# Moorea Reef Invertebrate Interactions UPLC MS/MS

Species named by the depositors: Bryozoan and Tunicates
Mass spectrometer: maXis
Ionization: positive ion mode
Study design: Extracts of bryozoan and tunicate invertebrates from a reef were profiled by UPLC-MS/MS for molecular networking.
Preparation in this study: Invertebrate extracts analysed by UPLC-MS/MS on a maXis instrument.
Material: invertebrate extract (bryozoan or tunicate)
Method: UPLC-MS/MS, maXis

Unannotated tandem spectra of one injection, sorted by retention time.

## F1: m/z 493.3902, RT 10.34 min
1) 53.054 = 1155
2) 163.164 = 1096
3) 219.117 = 976
4) 269.141 = 2112
5) 381.263 = 10000
6) 382.267 = 1016
7) 432.319 = 1056
8) 491.253 = 1016
9) 491.347 = 1355
10) 493.388 = 6714

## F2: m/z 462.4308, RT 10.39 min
1) 158.969 = 7500
2) 165.083 = 7856
3) 177.090 = 8931
4) 226.951 = 9644
5) 235.103 = 10000
6) 376.249 = 7856
7) 415.246 = 8750
8) 459.325 = 7500
9) 459.371 = 8213
10) 460.316 = 9106

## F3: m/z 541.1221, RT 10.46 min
1) 117.054 = 1455
2) 135.000 = 2312
3) 215.108 = 1532
4) 256.264 = 5820
5) 283.270 = 2625
6) 311.231 = 1455
7) 311.294 = 4260
8) 499.324 = 1559
9) 501.388 = 1559
10) 541.119 = 10000

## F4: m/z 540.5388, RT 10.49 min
1) 100.077 = 2646
2) 226.955 = 2422
3) 237.108 = 2690
4) 256.265 = 6011
5) 263.252 = 3723
6) 270.994 = 2556
7) 283.231 = 2556
8) 283.272 = 2556
9) 311.292 = 3499
10) 540.532 = 10000

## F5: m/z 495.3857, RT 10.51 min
1) 113.056 = 1190
2) 119.085 = 1061
3) 123.114 = 1039
4) 135.059 = 974
5) 158.964 = 10000
6) 204.814 = 931
7) 226.950 = 4956
8) 239.133 = 1862
9) 240.143 = 1061
10) 495.381 = 3657

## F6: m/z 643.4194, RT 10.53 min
1) 90.980 = 1147
2) 201.105 = 1218
3) 284.229 = 1171
4) 377.328 = 1147
5) 464.303 = 1241
6) 575.427 = 10000
7) 576.431 = 4778
8) 577.420 = 1476
9) 640.581 = 1851
10) 641.544 = 1897

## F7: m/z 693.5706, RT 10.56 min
1) 87.097 = 620
2) 119.089 = 717
3) 145.099 = 595
4) 175.150 = 620
5) 184.072 = 10000
6) 219.199 = 644
7) 226.948 = 1154
8) 311.297 = 644
9) 690.520 = 923
10) 691.658 = 632

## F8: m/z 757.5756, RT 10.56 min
1) 105.070 = 1111
2) 163.149 = 1132
3) 175.134 = 1261
4) 184.073 = 6943
5) 185.079 = 1304
6) 265.122 = 1132
7) 429.217 = 1089
8) 447.363 = 1111
9) 610.344 = 1196
10) 757.568 = 10000

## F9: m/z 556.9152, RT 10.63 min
1) 216.923 = 8989
2) 219.105 = 4221
3) 223.098 = 4312
4) 249.180 = 5229
5) 422.822 = 4863
6) 554.370 = 4312
7) 554.464 = 4404
8) 554.820 = 5503
9) 554.865 = 4404
10) 556.909 = 10000

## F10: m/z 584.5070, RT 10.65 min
1) 106.950 = 2229
2) 122.110 = 1720
3) 146.153 = 1656
4) 179.099 = 1752
5) 283.261 = 2676
6) 311.293 = 6401
7) 427.257 = 2039
8) 542.318 = 1720
9) 550.641 = 2007
10) 582.584 = 10000

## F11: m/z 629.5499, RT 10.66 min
1) 226.954 = 8687
2) 263.135 = 3140
3) 306.098 = 3503
4) 334.329 = 3284
5) 441.280 = 4014
6) 591.220 = 4014
7) 611.522 = 4087
8) 626.619 = 5034
9) 627.613 = 5181
10) 629.557 = 10000

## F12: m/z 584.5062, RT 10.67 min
1) 158.965 = 1448
2) 182.103 = 1404
3) 283.262 = 1492
4) 297.277 = 1644
5) 298.312 = 2390
6) 311.292 = 3486
7) 312.295 = 1600
8) 312.329 = 1688
9) 582.586 = 3772
10) 584.500 = 10000

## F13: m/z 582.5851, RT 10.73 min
1) 158.962 = 1908
2) 298.306 = 4875
3) 300.325 = 2333
4) 311.293 = 2861
5) 312.300 = 2191
6) 312.327 = 3215
7) 313.334 = 1873
8) 326.338 = 2651
9) 580.542 = 2085
10) 582.580 = 10000

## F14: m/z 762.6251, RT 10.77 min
1) 178.025 = 3679
2) 179.021 = 2747
3) 184.071 = 10000
4) 362.934 = 5181
5) 705.486 = 3367
6) 719.501 = 2747
7) 759.458 = 2900
8) 759.600 = 3833
9) 760.530 = 3887
10) 762.618 = 6372

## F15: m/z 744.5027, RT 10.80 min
1) 164.008 = 3589
2) 184.074 = 10000
3) 461.200 = 6821
4) 531.423 = 3333
5) 604.462 = 4460
6) 619.527 = 4460
7) 675.460 = 4819
8) 701.464 = 3589
9) 702.451 = 4563
10) 742.524 = 3435

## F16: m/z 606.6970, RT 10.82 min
1) 121.099 = 1227
2) 197.070 = 1384
3) 247.169 = 1357
4) 259.066 = 1305
5) 263.248 = 1305
6) 270.251 = 1566
7) 382.278 = 1279
8) 453.450 = 1279
9) 522.456 = 1201
10) 606.690 = 10000

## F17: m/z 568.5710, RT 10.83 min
1) 133.103 = 1097
2) 226.951 = 10000
3) 283.260 = 3567
4) 284.294 = 4155
5) 285.299 = 1989
6) 311.293 = 3306
7) 312.290 = 1454
8) 312.321 = 1852
9) 566.479 = 1207
10) 568.564 = 8999

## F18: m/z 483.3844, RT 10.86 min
1) 107.049 = 3572
2) 109.100 = 3750
3) 123.041 = 3394
4) 187.146 = 3125
5) 223.133 = 3572
6) 351.167 = 4465
7) 455.375 = 3215
8) 459.271 = 3215
9) 481.253 = 8569
10) 481.260 = 10000

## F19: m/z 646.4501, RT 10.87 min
1) 146.095 = 2489
2) 209.071 = 2052
3) 242.925 = 3667
4) 253.095 = 2140
5) 334.169 = 2052
6) 615.434 = 2532
7) 643.418 = 2096
8) 643.532 = 2839
9) 643.539 = 2839
10) 646.444 = 10000

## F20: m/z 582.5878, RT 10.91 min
1) 97.097 = 2874
2) 158.962 = 4043
3) 189.127 = 2820
4) 250.120 = 2712
5) 283.264 = 4893
6) 297.284 = 3086
7) 311.296 = 6753
8) 312.325 = 2979
9) 312.342 = 3032
10) 582.583 = 10000

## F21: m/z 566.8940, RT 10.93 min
1) 158.964 = 5820
2) 226.951 = 10000
3) 228.958 = 1366
4) 283.261 = 2683
5) 284.295 = 3999
6) 284.329 = 1675
7) 302.301 = 1301
8) 311.295 = 3367
9) 312.292 = 1431
10) 312.325 = 2065

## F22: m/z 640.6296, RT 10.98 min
1) 282.069 = 1024
2) 291.154 = 912
3) 311.291 = 1266
4) 312.318 = 856
5) 356.351 = 3315
6) 437.102 = 894
7) 449.245 = 856
8) 544.514 = 950
9) 572.508 = 838
10) 640.623 = 10000

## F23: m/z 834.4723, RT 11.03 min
1) 184.073 = 5000
2) 226.951 = 7856
3) 362.925 = 7480
4) 430.913 = 10000
5) 498.903 = 3909
6) 766.479 = 8530
7) 767.482 = 5503
8) 768.473 = 3865
9) 768.566 = 2942
10) 831.604 = 3530

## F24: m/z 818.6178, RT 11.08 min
1) 66.097 = 2766
2) 133.002 = 2815
3) 158.962 = 2864
4) 184.072 = 9175
5) 207.115 = 2766
6) 226.951 = 5293
7) 430.915 = 3542
8) 757.519 = 3738
9) 816.582 = 3689
10) 818.610 = 10000

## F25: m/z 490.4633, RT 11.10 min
1) 158.965 = 2273
2) 226.955 = 3694
3) 233.109 = 2500
4) 252.090 = 2556
5) 357.133 = 2615
6) 381.676 = 2783
7) 471.228 = 2500
8) 477.244 = 2556
9) 487.272 = 2500
10) 490.461 = 10000

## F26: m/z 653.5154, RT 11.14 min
1) 226.951 = 3643
2) 268.270 = 1422
3) 298.284 = 1099
4) 303.141 = 1078
5) 314.373 = 991
6) 315.188 = 1099
7) 340.405 = 1229
8) 363.298 = 1056
9) 554.245 = 1056
10) 653.510 = 10000

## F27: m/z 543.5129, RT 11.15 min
1) 117.056 = 3376
2) 135.002 = 2986
3) 283.256 = 3247
4) 284.313 = 3376
5) 311.290 = 5454
6) 333.280 = 3118
7) 501.228 = 3052
8) 541.490 = 2986
9) 541.541 = 5259
10) 543.513 = 10000

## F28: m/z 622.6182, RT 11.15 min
1) 125.033 = 2156
2) 226.951 = 4666
3) 311.294 = 6040
4) 332.913 = 1908
5) 338.346 = 5864
6) 456.688 = 1802
7) 619.591 = 2085
8) 620.493 = 2402
9) 620.529 = 2686
10) 622.614 = 10000

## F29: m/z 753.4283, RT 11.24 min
1) 158.964 = 1284
2) 184.074 = 2629
3) 226.947 = 1166
4) 262.780 = 1107
5) 680.189 = 1186
6) 685.436 = 10000
7) 686.438 = 8398
8) 687.438 = 2430
9) 688.458 = 1600
10) 716.468 = 1107

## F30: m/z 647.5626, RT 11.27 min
1) 160.969 = 2416
2) 174.934 = 2222
3) 226.951 = 4058
4) 257.184 = 2512
5) 266.845 = 2125
6) 284.125 = 2174
7) 364.197 = 2996
8) 365.310 = 2656
9) 557.294 = 2222
10) 647.564 = 10000
